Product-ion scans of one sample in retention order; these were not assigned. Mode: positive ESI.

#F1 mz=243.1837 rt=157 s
#Peak m/z	I
81.0691	24
102.0920	100
105.0331	9
116.9654	17
123.1183	14
125.0258	10
183.1001	23
185.1782	9
188.1259	9
193.1380	18
199.9393	9
208.0549	9
215.1483	9
243.1814	73

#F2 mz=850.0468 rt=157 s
#Peak m/z	I
218.8112	4
243.9452	6
244.8281	4
246.9238	8
247.9290	6
259.9478	4
317.9403	4
334.7476	4
543.9596	7
563.9781	4
675.9764	11
808.0026	100
809.0067	13
810.0167	5

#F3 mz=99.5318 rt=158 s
#Peak m/z	I
76.0185	17
77.9967	5
78.0276	19
80.9940	41
87.0032	37
88.0242	14
94.0293	16
96.0102	100
96.1252	14

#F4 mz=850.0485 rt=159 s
#Peak m/z	I
149.9546	5
216.9532	6
245.9371	8
268.9310	7
275.9153	5
366.9314	5
469.9614	5
523.9632	5
543.9617	10
655.9908	10
675.9753	5
770.4920	5
807.9990	100
809.0032	13

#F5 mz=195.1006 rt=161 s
#Peak m/z	I
77.9319	10
90.0360	8
129.9899	11
135.0453	43
144.9842	7
157.0062	9
159.0666	10
164.9956	8
167.0283	10
168.0684	8
177.0251	8
180.1053	8
191.0220	12
195.1013	100

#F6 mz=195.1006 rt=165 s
#Peak m/z	I
89.0596	9
95.0148	6
105.9919	9
108.0551	7
109.1044	5
121.0704	6
134.9919	7
135.0451	14
136.0469	7
142.9603	7
154.0888	7
159.0852	6
174.0369	7
195.1018	100

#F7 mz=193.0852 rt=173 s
#Peak m/z	I
84.9582	7
132.9733	8
134.9951	5
147.9917	5
149.0646	7
161.0160	6
163.1108	9
164.9654	13
171.9822	7
174.0578	11
175.1089	5
180.0048	11
183.0445	13
193.0866	100

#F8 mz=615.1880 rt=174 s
#Peak m/z	I
179.0045	12
281.0325	12
282.9804	11
299.0916	12
308.0226	15
337.1094	100
338.1078	22
339.0805	11
355.0789	11
404.0699	12
445.0482	12
450.0159	13
540.1058	12
613.3176	13

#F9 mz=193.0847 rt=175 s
#Peak m/z	I
87.0818	5
93.0562	5
108.0515	5
115.9449	4
123.9681	5
131.0014	4
132.9621	6
135.0442	11
152.9365	5
161.0649	6
167.0014	7
177.1321	5
181.0322	6
193.0856	100

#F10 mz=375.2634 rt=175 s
#Peak m/z	I
83.0497	100
97.9914	18
99.0798	30
115.0772	65
116.1077	57
132.9429	18
149.0607	74
158.1179	26
167.0150	20
193.0927	24
217.0412	19
303.0310	23
334.9823	18
358.3071	19

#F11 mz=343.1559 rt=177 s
#Peak m/z	I
86.0975	13
97.0114	6
105.0344	57
124.0432	6
132.1043	13
163.0771	100
164.0808	9
177.0702	7
183.0101	7
193.1394	7
211.0115	8
217.1269	9
256.1391	7
303.0334	7

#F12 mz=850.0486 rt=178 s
#Peak m/z	I
167.9369	7
173.0098	6
175.9874	9
227.9292	8
247.9494	7
319.9390	10
328.9705	9
356.9909	8
359.9492	13
475.9987	7
676.0021	16
808.0027	100
809.0058	20
850.0417	19

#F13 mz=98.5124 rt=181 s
#Peak m/z	I
79.0007	20
79.9838	11
85.0233	19
87.0035	64
96.0097	100
96.0323	17
96.0566	8
96.0835	5

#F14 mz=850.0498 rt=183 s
#Peak m/z	I
182.9740	5
227.9377	5
228.9109	12
243.9442	6
245.9395	18
365.1372	5
543.9742	10
563.9663	6
584.2936	5
675.9740	8
695.9893	6
808.0002	100
809.0054	16
850.0537	12

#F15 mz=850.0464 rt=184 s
#Peak m/z	I
227.9267	10
228.9159	6
232.9225	6
245.9374	7
248.9189	8
451.9643	6
543.9659	10
563.9727	7
672.1523	6
675.9661	8
676.0089	5
807.9980	100
809.0012	12
850.0450	6

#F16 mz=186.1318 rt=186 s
#Peak m/z	I
84.9612	46
95.0148	16
100.9933	24
109.0676	33
126.0473	18
127.0750	25
127.0942	73
145.1063	31
153.0905	26
159.9685	28
163.1153	100
164.1201	34
181.0212	17
181.1340	38

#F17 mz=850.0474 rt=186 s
#Peak m/z	I
134.9976	10
154.9988	7
167.9394	12
196.9819	7
248.9179	12
267.1055	9
299.9302	8
369.8960	6
451.9592	10
563.9515	11
675.9764	10
694.0092	7
808.0047	100
809.0126	15

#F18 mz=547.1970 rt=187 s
#Peak m/z	I
233.0805	19
234.0868	3
337.1065	100
338.1098	15
507.4958	6

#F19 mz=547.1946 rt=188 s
#Peak m/z	I
131.0032	5
149.0116	5
226.9167	3
233.0804	27
235.1311	4
250.9166	3
337.1093	100
338.1127	22
348.9638	3
441.1010	4
480.9889	3
498.4914	3
507.4922	5
526.4957	3

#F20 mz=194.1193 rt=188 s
#Peak m/z	I
92.9034	10
112.9891	8
123.0090	10
128.9832	13
133.0337	15
135.0454	18
136.0770	13
148.9991	12
153.0930	14
163.0529	12
177.0966	10
178.9984	7
189.0077	11
194.1199	100

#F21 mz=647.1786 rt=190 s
#Peak m/z	I
333.0643	100
334.0673	51
335.0663	18
336.0596	4
337.1064	59
338.1059	10

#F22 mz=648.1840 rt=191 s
#Peak m/z	I
333.0654	98
334.0697	19
335.0636	27
336.0661	4
337.1065	100
338.1085	16
339.1088	5

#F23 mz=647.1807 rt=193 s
#Peak m/z	I
103.0467	4
149.0613	5
280.8989	4
333.0690	17
334.0708	4
337.1062	100
338.1121	21
339.1111	5
411.9710	4
431.4399	4
465.0498	4
487.4382	5
507.1352	4
519.9815	4

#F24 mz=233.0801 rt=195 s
#Peak m/z	I
105.0388	11
110.9747	5
113.9883	4
119.0647	7
130.9290	6
136.0672	8
138.0471	5
143.9960	11
174.9888	6
197.0175	5
197.1087	6
211.9918	4
215.0197	7
233.0815	100

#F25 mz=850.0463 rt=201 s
#Peak m/z	I
153.0031	12
155.9824	12
164.9588	9
210.9250	11
234.0845	9
243.9458	11
245.9394	10
246.9248	16
543.9666	10
675.9766	24
807.9261	15
808.0038	100
809.0049	22
850.0345	10

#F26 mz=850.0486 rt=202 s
#Peak m/z	I
227.9337	8
245.9379	9
247.9330	6
248.9159	5
297.9341	4
359.9483	4
655.9966	4
675.9803	15
693.9821	4
695.9842	5
808.0021	100
809.0019	11
810.0143	4
850.0498	8

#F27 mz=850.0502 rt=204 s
#Peak m/z	I
80.9528	6
236.9584	8
243.9460	10
245.9393	9
246.9181	7
401.3051	9
403.1618	6
407.0328	6
451.9568	9
472.9503	8
675.9965	17
807.9973	100
808.9989	9
850.0574	11

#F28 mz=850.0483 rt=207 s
#Peak m/z	I
150.9887	8
175.9883	11
212.9176	13
226.9095	8
228.9103	14
233.9792	8
236.9657	15
247.8989	8
254.9762	13
299.9275	15
317.9320	8
675.9761	19
807.9960	100
809.0117	12

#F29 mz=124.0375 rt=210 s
#Peak m/z	I
81.0711	19
84.9573	22
87.0043	5
106.0754	22
112.0385	12
113.9597	9
124.0391	100

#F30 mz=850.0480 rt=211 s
#Peak m/z	I
165.9419	8
216.9561	8
227.9280	11
229.9182	8
243.9413	10
253.9981	10
275.0080	10
297.9332	13
357.9418	8
563.9628	7
675.9797	20
775.0455	8
808.0018	100
808.9968	39

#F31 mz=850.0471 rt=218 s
#Peak m/z	I
173.9939	8
223.1394	7
245.9360	14
246.9235	8
270.8697	5
299.9316	12
324.9875	5
359.9500	8
383.0584	7
543.9651	13
563.9727	6
675.9958	7
808.0012	100
808.9959	12

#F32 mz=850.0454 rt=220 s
#Peak m/z	I
175.9900	9
178.0033	6
227.9266	12
243.9300	6
245.9368	16
299.9290	9
371.0693	8
435.0970	7
470.0604	6
534.9811	6
543.9551	6
675.9796	11
807.9982	100
850.0578	8

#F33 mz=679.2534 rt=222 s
#Peak m/z	I
105.0328	8
187.1158	7
198.8971	7
324.1990	9
337.1060	38
338.1078	20
349.9994	7
365.0325	11
365.1384	100
366.1360	19
391.0004	9
410.0094	8
580.4753	9
586.4459	7

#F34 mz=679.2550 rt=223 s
#Peak m/z	I
157.0525	7
241.0703	8
260.9765	6
310.0342	5
337.0615	7
337.1094	43
338.1070	12
339.1117	6
365.1402	100
366.1433	23
367.1407	7
437.1379	6
482.4413	6
542.9753	6

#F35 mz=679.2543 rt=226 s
#Peak m/z	I
197.0080	12
312.8516	6
337.1024	65
338.1071	17
344.0494	9
345.0735	6
365.1384	100
366.1386	16
369.4094	7
437.9902	6
458.1240	7
480.8465	7
495.0760	7
519.9420	6

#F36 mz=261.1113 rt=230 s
#Peak m/z	I
116.0603	11
128.9947	10
131.9744	11
139.0069	11
140.9805	10
151.1099	10
153.9520	9
205.0384	10
211.9486	11
215.0292	10
226.0166	11
232.0170	11
257.0199	12
261.1114	100

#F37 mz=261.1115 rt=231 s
#Peak m/z	I
104.9686	12
105.0352	14
112.9249	14
123.0780	13
165.9493	16
174.9923	18
178.9513	14
191.0039	12
198.0175	16
205.0187	15
224.0384	16
237.0149	16
245.0620	12
261.1125	100

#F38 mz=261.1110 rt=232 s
#Peak m/z	I
100.1123	87
116.9963	71
119.0591	100
119.0893	71
128.9835	62
149.0107	53
153.9628	60
154.0112	84
154.0768	51
178.9490	56
186.9889	47
212.9380	56
220.0220	62
232.9705	69

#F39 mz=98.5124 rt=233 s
#Peak m/z	I
76.0187	19
80.9725	32
81.0350	22
82.0660	33
87.0062	100
88.0235	30
97.0097	9

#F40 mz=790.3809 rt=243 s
#Peak m/z	I
105.0701	62
106.0742	4
121.0655	35
129.0550	7
147.0671	4
267.1276	14
268.1306	4
281.1009	5
387.1831	71
388.1855	26
389.1960	5
404.2119	6
409.1636	100
410.1674	8

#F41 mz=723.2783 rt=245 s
#Peak m/z	I
337.1064	15
409.1645	100
410.1654	22
411.1654	4

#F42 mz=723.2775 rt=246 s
#Peak m/z	I
105.0756	4
214.0580	4
337.1073	43
344.2985	4
387.2007	4
409.1640	100
410.0767	4
410.1685	33
424.9970	4
444.7465	4
529.9797	4
532.5010	4
537.0800	4
583.5557	4

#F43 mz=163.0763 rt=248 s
#Peak m/z	I
95.0524	5
102.0910	9
105.0346	38
106.0367	7
123.9850	10
143.9998	6
145.1133	8
145.9268	4
146.9963	3
149.1335	5
159.9736	7
163.0775	100

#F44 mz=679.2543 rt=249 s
#Peak m/z	I
151.0872	9
232.9661	8
284.9704	8
314.8199	11
337.1037	46
338.1094	19
338.9841	8
364.1989	8
365.1365	100
366.1491	20
371.6604	9
400.8816	8
485.9879	10
599.1006	8

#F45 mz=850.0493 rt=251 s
#Peak m/z	I
153.9971	7
163.8432	7
173.9915	8
245.9392	9
246.9251	9
248.9127	10
255.0148	7
299.9292	6
655.9757	6
675.9861	12
780.9747	7
807.9947	100
809.0044	19
850.0593	8

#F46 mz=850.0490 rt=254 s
#Peak m/z	I
129.9436	12
135.0795	14
227.9005	11
228.9119	15
245.9363	36
246.9223	11
317.9485	13
319.9463	18
359.9352	12
668.2644	11
675.9907	24
807.9966	100
809.0011	16
850.0544	12

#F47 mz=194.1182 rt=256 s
#Peak m/z	I
98.9751	12
107.0521	14
113.0322	13
119.0078	21
122.9849	17
123.0446	13
128.9948	11
134.0555	21
135.0454	38
164.9844	12
175.1129	12
194.1206	100

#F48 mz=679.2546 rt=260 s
#Peak m/z	I
154.0195	10
159.0547	11
233.0822	8
255.0880	9
320.9475	8
337.1093	52
365.1393	100
366.1432	24
367.0524	9
407.0131	9
469.8733	11
522.3998	8
615.4939	10
621.8721	8

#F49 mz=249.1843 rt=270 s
#Peak m/z	I
107.9718	10
108.0656	11
112.0098	10
149.0148	9
169.0538	12
178.0573	13
182.2173	11
189.0805	15
193.9924	13
204.0314	10
207.1142	10
211.0692	10
222.0450	9
249.1841	100

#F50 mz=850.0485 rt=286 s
#Peak m/z	I
163.0748	8
206.9363	9
212.9126	12
227.9263	9
337.0983	10
516.9820	9
532.9487	12
543.9599	19
563.9774	8
620.4132	8
675.9800	12
725.0129	12
808.0003	100
809.0049	15

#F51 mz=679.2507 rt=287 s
#Peak m/z	I
225.0428	12
267.1674	11
298.1244	13
330.9745	9
337.1094	41
338.1159	11
365.1357	100
366.1433	17
366.9041	10
504.0195	11
523.0478	15
573.9125	11
644.8942	10
677.2988	11

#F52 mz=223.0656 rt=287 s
#Peak m/z	I
99.0688	67
105.0297	96
144.0667	100
149.0137	85
157.0183	61
161.0023	54
165.9935	78
190.0320	67
191.0003	52
198.9904	78
206.1633	54
207.0332	83
209.0035	57
210.1254	70

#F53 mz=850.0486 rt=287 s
#Peak m/z	I
132.9880	10
154.9962	12
223.9688	11
233.9829	13
246.9201	15
299.9309	11
319.9434	12
516.9320	11
543.9625	11
675.9744	17
691.0555	13
808.0053	100
809.0240	29
850.0502	10

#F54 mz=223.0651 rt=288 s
#Peak m/z	I
85.0639	16
105.0340	26
179.0035	26
179.0920	20
182.9585	16
186.9883	18
191.0023	21
196.0037	16
200.9726	19
207.0495	17
208.0346	20
209.0102	28
219.0931	17
223.0678	100

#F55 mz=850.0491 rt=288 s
#Peak m/z	I
153.0021	16
226.9292	17
245.9362	42
267.0095	19
320.9870	18
347.0005	16
422.8105	17
491.9595	17
516.8956	19
564.0027	17
588.4376	19
799.6232	22
808.0012	100
808.9974	36

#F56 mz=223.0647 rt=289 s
#Peak m/z	I
105.0337	100
131.0178	38
168.9783	28
178.1179	32
180.9487	28
186.0294	30
190.1440	33
191.0065	26
192.9893	32
207.0443	39
208.0422	35
209.0109	43
210.0101	35
223.0609	57

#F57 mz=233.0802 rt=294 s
#Peak m/z	I
80.9462	9
84.9615	7
105.0358	19
129.1006	5
149.9424	8
150.1323	9
150.9353	7
151.9407	9
159.0968	10
165.0042	12
171.0651	8
191.0311	9
220.0453	8
233.0800	100

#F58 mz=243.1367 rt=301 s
#Peak m/z	I
111.0113	62
123.1195	48
127.0739	42
141.9630	100
157.0108	49
160.9935	41
174.1367	43
174.9965	41
175.0318	41
177.9743	48
195.0440	58
204.0572	43
224.1501	41
240.7845	46

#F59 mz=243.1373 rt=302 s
#Peak m/z	I
97.0206	6
124.0817	7
134.9756	6
141.9592	6
151.1099	6
153.9637	6
158.0300	8
161.9770	7
163.0942	6
185.9907	7
195.0459	8
200.9795	6
237.0341	7
243.1384	100

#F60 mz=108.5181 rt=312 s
#Peak m/z	I
85.5089	13
86.5053	5
87.0044	100
89.5067	19
96.0075	27
96.5327	12
98.5116	39
105.0179	29
106.5178	15

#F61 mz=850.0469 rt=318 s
#Peak m/z	I
99.0464	8
175.0320	9
304.9201	8
359.9527	9
411.0561	8
468.0306	7
471.9610	7
543.9596	11
619.8331	9
648.0311	10
675.9961	11
808.0026	100
809.0167	14
850.0544	10

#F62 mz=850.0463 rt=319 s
#Peak m/z	I
232.9094	10
245.9368	13
248.9145	17
267.1591	10
299.9325	10
504.8608	9
563.9648	11
655.9882	13
664.9591	10
675.9885	14
721.6581	10
808.0053	100
808.9969	33
809.9986	15

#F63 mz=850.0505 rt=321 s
#Peak m/z	I
172.9781	9
225.9275	7
227.9255	10
228.9133	7
245.9359	20
247.9341	8
282.9142	9
306.8016	7
359.9518	11
808.0055	100
809.0189	21
845.5217	9
846.5228	23
847.5216	8

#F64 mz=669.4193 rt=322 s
#Peak m/z	I
118.0019	2
136.9206	3
169.0841	4
215.0820	5
265.1470	3
271.1512	4
306.1137	3
319.1579	3
319.1983	3
338.1156	4
435.1460	3
539.0685	2
640.9755	3
669.4196	100

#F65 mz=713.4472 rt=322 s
#Peak m/z	I
109.0601	6
149.1043	13
227.1258	6
237.1344	6
243.1231	10
408.0544	6
416.0636	7
432.8489	5
477.9394	5
513.4234	7
515.0188	6
523.1962	7
560.1614	5
713.4417	100

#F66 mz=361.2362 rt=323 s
#Peak m/z	I
105.0326	22
117.0027	10
156.9483	8
163.0748	49
166.1664	12
229.9958	10
239.0605	8
248.9554	10
274.9984	9
283.0342	8
325.2588	9
341.1167	7
359.2282	9
361.2337	100

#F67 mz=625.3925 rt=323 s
#Peak m/z	I
127.0390	6
185.9495	4
186.9619	6
233.0853	4
263.9474	3
279.8938	5
288.9200	4
290.9231	5
317.9391	3
403.8225	3
425.5028	3
622.0315	29
623.0369	7
625.3932	100

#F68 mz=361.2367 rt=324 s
#Peak m/z	I
95.0190	8
105.0365	11
119.0006	5
160.9920	6
163.0767	23
174.9742	6
175.0188	6
210.9640	7
275.1531	6
276.9569	5
287.0327	8
301.8626	6
306.9970	7
361.2407	100

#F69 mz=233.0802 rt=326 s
#Peak m/z	I
81.0238	6
105.0735	8
114.9608	5
132.9559	7
139.0541	10
149.9396	8
150.0085	8
169.9501	8
181.1252	7
191.9928	13
192.1320	10
211.0656	7
229.1070	11
233.0822	100

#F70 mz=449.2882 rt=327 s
#Peak m/z	I
84.0152	7
105.0311	7
127.0360	8
141.0645	8
179.0034	7
183.0504	9
220.8772	7
276.9959	7
323.1305	7
337.1098	12
352.9543	8
384.6581	11
408.9542	8
449.2873	100

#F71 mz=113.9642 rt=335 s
#Peak m/z	I
90.9481	22
95.0848	15
97.9970	16
99.0077	28
100.0244	17
102.0148	28
107.0135	14
112.0146	17
113.9640	100

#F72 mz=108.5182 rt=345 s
#Peak m/z	I
77.9918	15
86.0053	14
87.0041	100
96.0100	46
97.0092	10
98.9942	7
99.9478	9
105.0014	8
105.0147	12
106.0284	10

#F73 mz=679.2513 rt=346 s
#Peak m/z	I
82.9435	20
105.0290	13
163.0238	14
165.0600	16
183.9901	15
273.8835	14
303.0645	14
329.1948	14
337.1071	100
350.9892	17
364.0558	14
365.1327	93
424.0367	14
631.3738	16

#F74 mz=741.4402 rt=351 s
#Peak m/z	I
136.0403	4
167.0388	5
207.1059	5
250.1854	5
271.1517	6
303.1862	6
311.1751	4
495.2561	5
521.4722	6
589.4953	4
737.4980	11
738.5005	12
739.4678	5
741.4437	100

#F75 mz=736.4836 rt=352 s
#Peak m/z	I
89.0615	16
184.0697	15
211.9912	13
217.1687	15
227.0976	15
232.9538	16
233.1931	34
262.8870	16
286.1337	17
407.0625	19
557.8017	13
573.2049	13
700.9398	15
736.4836	100

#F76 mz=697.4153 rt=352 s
#Peak m/z	I
90.9510	7
171.9626	6
179.0007	9
184.0822	7
243.1304	6
337.1006	10
338.1013	6
355.0397	6
406.9536	7
447.2340	6
651.4171	8
694.4667	11
695.1082	7
697.4099	100

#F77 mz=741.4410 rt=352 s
#Peak m/z	I
177.1060	8
185.0777	8
207.1093	9
209.0797	7
265.1689	6
292.8003	7
315.0432	9
383.9654	7
404.2143	9
456.7988	7
491.2529	7
737.5095	17
738.4963	13
741.4354	100

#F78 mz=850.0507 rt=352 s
#Peak m/z	I
162.0352	9
177.9832	8
203.1042	11
286.9454	11
316.8712	9
379.1950	8
442.8440	8
462.8103	9
493.0268	8
538.9773	9
543.9663	15
675.9880	17
808.0043	100
808.9943	22

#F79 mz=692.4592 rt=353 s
#Peak m/z	I
149.1011	16
165.0938	23
172.9021	13
205.1128	20
272.2969	16
277.2007	19
321.2474	19
401.9711	16
418.0548	18
426.2506	13
576.8445	17
598.6586	13
654.1752	13
692.4645	100

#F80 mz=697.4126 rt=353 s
#Peak m/z	I
149.0986	8
229.9681	10
230.9710	8
251.1400	8
265.8742	10
319.0595	10
337.1043	15
359.1653	11
422.6622	10
428.2001	8
436.1566	9
572.9882	9
694.4839	11
697.4130	100

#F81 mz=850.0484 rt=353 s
#Peak m/z	I
132.9912	11
227.9262	16
236.9731	9
238.9653	11
245.9294	9
250.9046	9
319.1906	9
348.9807	18
447.8413	10
563.9734	17
675.9752	23
808.0085	100
809.0243	18
810.0124	9

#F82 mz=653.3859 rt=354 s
#Peak m/z	I
183.0654	9
191.0517	5
203.1194	4
215.0178	4
227.1222	5
337.0724	4
337.1066	74
338.1124	11
447.2162	4
607.3891	5
649.4506	5
650.4545	4
651.4657	4
653.3859	100

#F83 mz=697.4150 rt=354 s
#Peak m/z	I
140.0837	7
180.0944	7
205.1358	8
239.8121	6
301.1211	7
336.8670	7
337.1013	7
447.0061	8
486.9827	6
554.8821	7
692.2057	9
693.4797	9
694.4760	15
697.4153	100

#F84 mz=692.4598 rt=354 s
#Peak m/z	I
89.0600	26
131.0692	14
147.0791	22
235.0304	15
284.9622	12
303.2300	19
311.1538	16
312.0583	18
371.2332	17
477.6834	22
528.9420	14
563.3165	13
689.4041	15
692.4548	100

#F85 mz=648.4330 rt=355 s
#Peak m/z	I
76.9904	5
133.0835	5
149.0608	7
156.0630	5
178.9870	5
205.1007	6
233.1849	8
277.2225	11
337.1059	100
338.1107	7
442.8200	5
491.2879	7
631.4037	5
648.4348	65

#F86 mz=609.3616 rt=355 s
#Peak m/z	I
102.0676	9
116.9659	6
133.0958	6
140.0061	6
155.0324	9
185.0369	10
195.0376	6
229.9385	7
277.2178	6
292.9526	6
302.0772	6
408.0810	7
544.9806	6
609.3611	100

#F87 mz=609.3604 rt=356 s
#Peak m/z	I
111.0416	3
126.0114	4
170.0571	3
189.0474	4
193.9023	4
265.1354	3
286.9708	3
287.1049	4
438.9745	3
455.9764	4
550.8005	3
561.3716	4
606.4268	3
609.3605	100

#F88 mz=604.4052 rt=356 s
#Peak m/z	I
90.0635	14
121.0676	22
133.0669	17
133.0863	23
136.0839	17
150.1369	17
205.1107	23
277.2187	16
293.1574	17
360.8110	14
447.2452	14
559.3835	20
560.3937	27
604.4136	100

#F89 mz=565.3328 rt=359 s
#Peak m/z	I
121.9944	8
149.0138	7
196.8631	6
200.8552	5
209.0106	7
231.0023	6
277.0230	8
287.0315	5
337.1044	15
404.2221	6
405.2389	5
501.1891	6
562.3894	14
565.3384	100

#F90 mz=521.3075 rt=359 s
#Peak m/z	I
156.0396	8
159.0000	11
194.0566	9
194.0892	7
206.8156	6
243.8676	6
302.0044	6
337.1035	9
364.9790	7
367.2375	8
409.1890	9
442.4881	8
519.3077	8
521.3096	100

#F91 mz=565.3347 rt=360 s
#Peak m/z	I
216.9770	9
220.0239	8
251.0477	7
262.8786	8
293.1743	10
337.1070	8
339.1503	10
351.0832	8
358.9881	7
389.0237	7
389.1025	8
426.9997	7
562.3683	11
565.3350	100

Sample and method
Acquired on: maXis
Sample: run type: blank
Title: CMI - UVA Fecal Metabolomics 10.11.2018
Keywords: CMI, GNPS, Fecal, Metabolomics
